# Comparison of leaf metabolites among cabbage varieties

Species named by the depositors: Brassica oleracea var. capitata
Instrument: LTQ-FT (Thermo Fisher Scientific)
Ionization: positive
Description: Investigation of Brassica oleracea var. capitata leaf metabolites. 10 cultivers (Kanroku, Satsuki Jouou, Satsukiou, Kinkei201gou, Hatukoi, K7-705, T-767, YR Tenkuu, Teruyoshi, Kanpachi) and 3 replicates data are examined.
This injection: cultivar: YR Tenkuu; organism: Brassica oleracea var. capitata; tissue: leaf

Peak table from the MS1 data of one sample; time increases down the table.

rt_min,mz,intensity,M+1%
42.28,339.345,2.0e4,-
42.28,601.349,1.5e4,-
42.28,376.021,1.0e4,-
42.31,693.449,3.0e4,-
42.31,308.000,2.3e4,-
42.31,539.614,1.3e4,-
42.31,198.185,9.2e3,-
42.34,522.355,2.2e4,-
42.34,253.086,1.6e4,-
42.37,449.266,1.9e4,-
42.37,612.289,8.6e3,-
42.40,235.036,1.4e4,-
42.40,1139.694,8.8e3,-
42.40,464.130,7.7e3,-
42.40,1101.765,7.1e3,-
42.47,308.000,2.9e4,-
42.47,618.376,9.5e3,-
42.47,379.045,9.4e3,-
42.49,309.997,2.2e4,-
42.49,341.250,1.2e4,-
42.49,958.647,8.1e3,-
42.56,249.206,1.8e4,-
42.56,359.749,1.3e4,-
42.56,541.615,1.1e4,-
42.59,551.351,3.4e4,-
42.59,339.345,1.6e4,-
42.59,539.622,1.3e4,-
42.59,540.938,1.3e4,-
42.59,338.334,1.2e4,-
42.59,223.566,1.1e4,-
42.65,266.232,2.9e4,-
42.69,376.022,7.6e3,-
42.69,235.187,7.0e3,-
42.72,266.226,9.6e3,-
42.78,327.271,2.2e4,-
42.78,795.428,9.2e3,-
42.78,610.214,7.7e3,-
42.81,235.165,1.2e4,-
42.81,810.453,8.6e3,-
42.85,694.452,1.4e4,-
42.85,1219.778,1.1e4,-
42.88,389.111,1.4e4,-
42.91,495.113,1.8e4,-
42.94,339.345,1.3e4,-
42.97,1125.726,7.8e3,-
43.00,480.157,1.8e4,-
43.04,359.743,1.2e4,-
43.10,253.086,1.2e4,-
43.10,811.439,1.2e4,-
43.10,540.621,1.2e4,-
43.17,309.997,1.9e4,-
43.20,236.186,1.6e4,-
43.20,609.236,1.1e4,-
43.23,249.206,1.7e4,-
43.23,783.573,1.3e4,-
43.26,266.232,3.2e4,-
43.26,327.271,1.7e4,-
43.26,381.041,8.6e3,-
43.26,611.263,8.2e3,-
43.32,308.000,2.6e4,-
43.32,657.265,7.1e3,-
43.35,551.351,3.1e4,-
43.35,1123.716,2.6e4,72
43.35,249.206,1.3e4,-
43.39,266.232,3.2e4,-
43.39,383.367,1.8e4,-
43.39,812.421,1.0e4,-
43.39,810.454,8.9e3,94
43.42,1118.639,1.5e4,-
43.42,376.021,1.3e4,-
43.42,378.018,1.1e4,-
43.42,223.570,1.1e4,-
43.45,338.341,2.8e4,-
43.48,381.028,8.7e3,-
43.51,359.743,1.3e4,-
43.51,253.085,1.2e4,-
43.51,269.814,1.1e4,-
43.51,1218.772,9.1e3,-
43.51,469.340,5.3e3,-
43.55,621.246,1.1e4,-
43.55,379.048,9.2e3,-
43.55,267.236,6.7e3,-
43.58,610.274,2.0e4,-
43.58,726.390,9.1e3,-
43.58,811.876,9.0e3,-
43.61,1101.763,9.8e3,-
43.61,235.165,8.0e3,-
43.64,308.000,2.8e4,-
43.64,1125.606,1.1e4,-
43.70,811.904,1.3e4,-
43.73,249.206,1.3e4,-
43.77,327.271,2.1e4,-
43.77,655.397,1.3e4,-
43.77,934.639,1.0e4,-
43.80,541.613,9.3e3,-
43.80,702.214,8.2e3,-
43.80,622.251,7.4e3,-
43.83,622.274,3.5e4,27
43.83,915.604,1.7e4,-
43.83,1118.653,1.6e4,-
43.83,1134.743,9.1e3,-
43.86,308.000,3.0e4,-
43.86,782.570,2.5e4,-
43.89,541.281,3.4e4,-
43.89,591.498,3.2e4,-
43.89,463.130,2.8e4,26
43.89,327.271,1.9e4,-
43.89,1104.704,1.4e4,-
43.89,1118.763,1.2e4,-
43.89,694.452,1.2e4,-
43.89,269.813,1.1e4,-
43.96,266.232,2.8e4,-
43.96,754.555,1.2e4,-
43.96,249.206,1.2e4,-
43.96,540.622,1.0e4,-
43.99,540.927,1.1e4,-
43.99,540.603,9.2e3,-
43.99,1219.780,8.6e3,-
43.99,382.022,4.1e3,-
44.02,359.746,1.8e4,-
44.02,610.211,1.0e4,-
44.05,463.130,2.6e4,-
44.05,338.341,1.6e4,-
44.05,381.028,8.6e3,-
44.08,621.284,6.6e3,-
44.12,1124.722,1.7e4,-
44.12,1101.764,8.2e3,-
44.15,933.634,3.1e4,29
44.15,1139.572,1.2e4,-
44.15,1125.756,5.2e3,-
44.18,726.345,1.7e4,-
44.18,539.625,1.4e4,-
44.18,932.574,1.1e4,-
44.21,382.029,2.9e4,-
44.21,932.608,1.3e4,-
44.24,327.271,1.9e4,-
44.24,609.237,1.1e4,-
44.24,378.018,6.6e3,-
44.28,381.035,4.1e4,-
44.28,591.498,3.3e4,-
44.31,551.351,3.2e4,-
44.31,470.357,1.9e4,-
44.31,378.048,6.2e3,-
44.38,376.021,8.7e3,-
44.38,1118.764,8.5e3,-
44.41,381.035,4.5e4,-
44.41,382.029,2.5e4,-
44.41,249.206,1.5e4,-
44.41,253.086,8.5e3,-
44.41,1125.725,7.4e3,-
44.41,811.440,6.9e3,-
44.44,480.157,1.9e4,-
44.44,359.749,1.4e4,-
44.50,309.997,2.6e4,-
44.50,753.551,2.0e4,-
44.50,702.213,1.2e4,-
44.50,391.284,1.1e4,-
44.53,266.232,3.1e4,-
44.53,726.376,1.9e4,-
44.56,1495.742,2.0e4,-
44.60,379.044,1.2e4,-
44.60,545.943,9.5e3,-
44.63,592.501,1.7e4,-
44.63,269.813,1.4e4,-
44.63,541.615,1.3e4,-
44.63,932.574,1.2e4,-
44.63,377.048,1.2e4,-
44.63,540.929,9.8e3,-
44.63,727.394,7.6e3,-
44.66,1118.655,1.6e4,-
44.66,376.021,9.7e3,-
44.69,309.997,2.1e4,-
44.69,383.367,1.6e4,-
44.69,648.395,8.2e3,-
44.73,718.546,2.5e4,-
44.73,959.570,2.5e4,-
44.73,1124.721,2.3e4,-
44.73,609.238,8.5e3,-
44.73,811.876,8.5e3,-
44.76,540.604,8.0e3,-
44.79,613.472,1.7e4,-
44.79,1218.775,1.4e4,-
44.83,776.539,3.6e4,-
44.83,719.550,1.3e4,-
44.83,223.567,1.1e4,-
44.83,776.496,1.0e4,-
44.83,235.165,9.9e3,-
44.86,613.458,2.5e4,-
44.86,253.086,1.0e4,-
44.89,613.494,2.1e4,-
44.89,493.117,1.8e4,-
44.89,932.608,8.3e3,-
44.89,810.954,7.7e3,-
44.92,818.914,1.2e4,-
44.92,1065.637,8.4e3,-
44.92,1118.791,8.2e3,-
44.96,654.509,1.8e4,-
44.96,592.502,1.5e4,-
44.96,266.227,7.6e3,-
44.96,540.957,6.5e3,-
